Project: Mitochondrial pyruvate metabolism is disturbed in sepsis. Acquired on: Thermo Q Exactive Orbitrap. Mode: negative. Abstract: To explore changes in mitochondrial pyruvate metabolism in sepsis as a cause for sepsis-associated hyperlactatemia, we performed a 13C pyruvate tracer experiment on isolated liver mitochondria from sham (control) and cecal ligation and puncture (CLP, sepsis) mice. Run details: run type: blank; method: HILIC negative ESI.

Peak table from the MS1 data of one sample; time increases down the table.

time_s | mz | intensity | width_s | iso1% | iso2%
1670 | 285.217 | 6.1e5 | 20 | - | -
1670 | 145.014 | 3.3e5 | 36 | - | -
1670 | 256.118 | 3.9e5 | 164 | - | -
1670 | 98.061 | 3.4e5 | 34 | - | -
1671 | 409.342 | 7.4e6 | 13 | 25 | -
1671 | 134.025 | 3.5e5 | 4 | - | -
1671 | 114.020 | 3.2e5 | 20 | - | -
1671 | 294.217 | 6.8e5 | 16 | - | -
1673 | 255.159 | 7.4e5 | 14 | - | -
1673 | 256.166 | 3.3e5 | 19 | - | -
1673 | 103.040 | 7.8e6 | 152 | 5 | -
1673 | 274.144 | 4.4e5 | 18 | - | -
1673 | 338.251 | 3.8e5 | 13 | - | -
1674 | 395.363 | 5.7e5 | 21 | - | -
1674 | 455.384 | 4.8e5 | 21 | - | -
1674 | 302.232 | 7.8e5 | 18 | - | -
1674 | 451.353 | 4.2e5 | 21 | - | -
1674 | 366.263 | 4.0e5 | 16 | - | -
1675 | 377.274 | 1.9e6 | 17 | - | -
1675 | 294.242 | 1.3e6 | 14 | 18 | -
1675 | 445.199 | 1.3e6 | 13 | 27 | -
1675 | 196.170 | 3.4e5 | 13 | - | -
1675 | 437.301 | 1.0e6 | 52 | 26 | -
1675 | 427.317 | 8.3e5 | 34 | - | -
1675 | 336.216 | 7.2e5 | 32 | - | -
1675 | 238.108 | 4.3e5 | 123 | - | -
1675 | 387.240 | 3.5e5 | 12 | - | -
1676 | 315.170 | 3.7e5 | 10 | - | -
1676 | 257.165 | 3.3e5 | 11 | - | -
1677 | 375.277 | 5.9e6 | 18 | 22 | -
1677 | 498.354 | 7.0e5 | 13 | - | -
1677 | 401.279 | 4.6e5 | 25 | - | -
1677 | 405.275 | 3.2e5 | 16 | - | -
1678 | 171.139 | 4.0e6 | 19 | - | -
1678 | 324.253 | 3.3e5 | 34 | - | -
1678 | 308.222 | 2.4e6 | 16 | - | -
1678 | 125.097 | 9.0e5 | 43 | - | -
1678 | 281.142 | 4.8e5 | 9 | - | -
1678 | 211.181 | 4.3e5 | 17 | - | -
1678 | 413.337 | 3.9e5 | 22 | - | -
